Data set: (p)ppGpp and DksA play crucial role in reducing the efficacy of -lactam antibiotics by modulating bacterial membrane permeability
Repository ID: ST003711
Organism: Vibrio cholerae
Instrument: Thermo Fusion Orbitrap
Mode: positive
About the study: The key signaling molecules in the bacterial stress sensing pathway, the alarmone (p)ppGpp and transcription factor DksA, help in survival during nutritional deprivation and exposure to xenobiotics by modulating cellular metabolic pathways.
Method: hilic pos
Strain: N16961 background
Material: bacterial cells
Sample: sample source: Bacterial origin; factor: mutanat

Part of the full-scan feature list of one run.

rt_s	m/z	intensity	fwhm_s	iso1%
692	350.7642	1.2e4	357	-
692	380.6725	6.0e3	59	-
693	436.7442	6.0e3	27	-
693	306.2639	6.0e3	176	-
695	155.1067	5.4e3	55	-
699	394.3469	5.9e3	675	-
699	289.1412	5.9e3	53	-
699	611.1845	5.7e3	41	-
700	352.7619	8.1e3	336	-
700	508.6791	6.4e3	199	-
700	171.1016	5.3e3	93	-
702	195.1228	1.2e4	20	-
702	388.7201	7.6e3	205	-
702	510.6766	6.5e3	107	-
704	562.6272	6.6e3	172	-
704	167.0485	5.3e3	75	-
708	145.1336	5.4e3	34	-
709	203.2230	6.1e4	146	-
709	132.1496	5.7e3	126	-
711	175.1328	1.0e4	11	-
711	457.2717	6.7e3	68	-
711	252.9188	5.9e3	66	-
711	137.1074	5.5e3	98	-
713	408.7411	7.1e3	80	-
713	191.1278	5.9e3	25	-
715	276.2533	8.3e3	71	-
715	482.6555	6.6e3	69	-
715	355.0115	6.1e3	110	-
715	450.6161	5.5e3	34	-
715	138.0551	5.4e3	18	-
716	304.7481	8.7e3	329	-
718	263.2494	8.9e3	89	-
718	274.2459	5.6e3	226	-
720	336.7879	5.8e3	105	-
722	450.7206	7.2e3	148	-
722	268.1041	6.2e3	130	-
722	215.1255	5.9e3	110	-
724	85.1013	2.6e4	772	-
724	195.1228	9.9e3	14	-
725	251.9811	5.8e3	35	-
727	120.9663	6.4e3	76	-
727	200.1839	5.6e3	110	-
731	195.1227	1.0e4	9	-
732	246.7897	8.1e3	272	-
736	398.6440	6.0e3	178	-
738	263.2490	1.1e4	9	-
738	444.4049	7.5e3	701	-
739	175.1329	1.5e4	146	-
739	195.1226	1.1e4	11	-
739	424.6968	7.6e3	117	-
739	209.1536	7.0e3	37	-
741	179.1278	6.6e3	41	-
741	170.1176	5.5e3	55	-
743	168.1231	6.4e3	151	-
745	334.3034	7.5e3	465	-
748	611.1848	5.4e3	59	-
750	199.1917	6.8e3	302	-
750	380.6724	5.8e3	39	-
750	191.1278	5.8e3	50	-
750	170.1288	5.4e3	7	-
752	368.8621	6.0e3	16	-
754	380.7070	7.5e3	267	-
755	195.1229	1.2e4	35	-
757	532.5617	5.5e3	25	-
759	173.1172	5.7e3	48	-
759	183.1016	5.6e3	140	-
761	420.6730	5.9e3	11	-
761	109.1013	5.6e3	16	-
761	141.0659	5.5e3	21	-
763	252.8054	9.4e3	332	-
763	315.2531	7.9e3	300	-
763	306.7399	5.7e3	16	-
768	144.1020	5.4e3	73	-
770	290.2771	8.6e3	114	-
773	132.1020	1.5e4	726	-
773	187.1264	8.1e3	719	-
773	137.1074	5.5e3	68	-
773	173.0921	5.4e3	64	-
777	402.6680	7.4e3	284	-
780	294.2914	6.2e3	9	-
782	188.1281	5.6e3	142	-
784	219.1744	5.5e3	98	-
786	324.7115	6.4e3	94	-
787	251.9811	5.6e3	20	-
787	157.0860	5.5e3	53	-
789	171.1016	5.6e3	68	-
789	98.0602	5.5e3	11	-
791	110.0602	5.5e3	35	-
793	181.0285	6.1e4	568	-
794	684.2030	6.8e3	309	-
796	96.0445	5.9e3	160	-
796	520.6295	5.4e3	123	-
796	142.0863	5.4e3	45	-
798	203.0811	3.4e4	7	-
798	203.0855	1.9e4	144	-
798	372.8300	6.3e3	37	-
798	127.0754	5.5e3	50	-
800	286.2378	8.0e3	128	-
800	209.1536	6.3e3	78	-
800	570.6797	5.9e3	123	-
802	174.1125	5.5e3	130	-
804	195.1229	1.1e4	37	-
804	276.2534	9.8e3	89	-
807	120.9663	5.7e3	19	-
811	253.1799	6.1e3	48	-
812	289.1412	5.9e3	151	-
812	183.1380	5.3e3	61	-
814	145.1336	9.5e3	35	-
814	122.0601	6.3e3	68	-
814	127.0867	6.0e3	211	-
814	368.8621	5.9e3	59	-
816	213.8473	5.7e3	176	-
818	390.6600	6.4e3	170	-
818	421.3223	5.4e3	61	-
819	195.1227	1.0e4	7	-
821	392.6517	6.6e3	48	-
821	252.8627	6.1e3	202	-
823	167.0485	5.5e3	68	-
825	239.2006	5.4e3	12	-
828	263.2494	1.0e4	50	-
828	278.9555	9.7e3	203	-
828	310.8203	6.2e3	110	-
832	195.1227	1.1e4	11	-
834	136.0618	4.3e4	652	8
834	199.0390	1.6e4	449	-
834	108.0809	6.7e3	435	-
834	376.7880	6.1e3	267	-
834	143.0816	5.7e3	89	-
835	111.0918	7.0e3	128	-
835	306.2428	6.2e3	179	-
835	392.2878	6.0e3	59	-
835	345.0870	5.9e3	51	-
837	99.0554	5.7e3	25	-
839	139.0503	1.3e4	724	-
839	229.1435	6.2e3	20	-
839	266.8392	6.1e3	201	-
839	141.0659	5.4e3	78	-
839	171.1016	5.3e3	73	-
841	195.1226	1.0e4	12	-
841	113.0710	8.5e3	158	-
841	104.0788	5.4e3	64	-
843	101.0962	7.6e3	435	-
843	572.6773	6.2e3	140	-
844	255.2431	7.6e3	204	-
846	84.0809	6.2e3	35	-
850	126.0550	8.2e3	30	-
851	348.3109	5.9e3	14	-
853	72.0445	5.9e3	18	-
853	114.0551	5.9e3	20	-
857	300.8117	5.5e3	21	-
859	195.1228	1.2e4	20	-
864	199.2056	1.1e4	758	-
864	116.0529	5.6e3	35	-
866	408.6261	7.1e3	419	-
867	195.1227	1.1e4	7	-
867	248.1856	5.3e3	37	-
871	263.2494	9.8e3	30	-
871	328.7356	6.7e3	115	-
873	252.9188	5.8e3	101	-
873	588.6511	5.8e3	18	-
874	264.2534	1.8e4	740	-
874	270.8849	7.8e3	186	-
874	116.9860	6.0e3	25	-
876	195.1228	1.0e4	9	-
876	176.0931	8.9e3	43	-
880	366.7250	6.2e3	200	-
880	684.5656	6.2e3	20	-
882	199.1329	6.0e3	165	-
883	263.2491	7.5e3	9	-
885	146.0812	1.1e4	524	-
885	270.8105	6.4e3	50	-
885	324.7115	5.5e3	83	-
887	195.1228	1.2e4	14	-
887	214.8500	5.9e3	227	-
889	368.8621	6.4e3	172	-
890	141.0053	6.5e3	417	-
890	398.6440	6.1e3	98	-
890	472.5766	5.3e3	25	-
899	276.2533	9.7e3	44	-
899	257.2476	9.4e3	765	-
901	195.1227	1.0e4	11	-
901	287.7798	5.5e3	128	-
901	284.8054	5.3e3	53	-
905	268.1041	6.7e3	96	-
905	294.7899	6.2e3	64	-
906	175.1329	1.4e4	149	-
906	195.1228	1.2e4	7	-
906	562.6272	5.8e3	96	-
906	110.0601	5.7e3	135	-
906	312.7615	5.6e3	21	-
912	252.8627	7.0e3	12	-
912	334.8646	6.0e3	250	-
913	408.7229	6.8e3	272	-
913	211.1693	5.7e3	50	-
915	286.8027	5.4e3	108	-
919	123.0846	5.4e3	99	-
922	243.2319	6.8e3	83	-
924	183.0615	1.4e4	364	-
924	158.0812	6.1e3	195	-
926	195.1228	1.2e4	25	-
